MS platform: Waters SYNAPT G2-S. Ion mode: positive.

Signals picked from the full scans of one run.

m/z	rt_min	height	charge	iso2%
282.8845	1.76	2.6e3	-	-
300.2924	1.76	2.3e3	-	-
540.4157	1.78	3.2e3	-	-
395.1951	1.78	2.8e3	-	-
318.7935	1.78	2.2e3	-	-
231.2118	1.79	2.3e3	-	-
452.2844	1.81	3.3e3	-	-
214.9175	1.81	2.9e3	-	-
510.3294	1.81	2.6e3	-	-
425.3793	1.81	2.3e3	-	-
571.2920	1.83	2.5e3	-	-
253.1427	1.83	2.2e3	-	-
667.4259	1.84	3.9e3	-	-
423.2002	1.84	3.0e3	-	-
311.1281	1.84	2.4e3	-	-
565.3509	1.86	5.7e3	-	-
553.3700	1.88	5.1e3	-	-
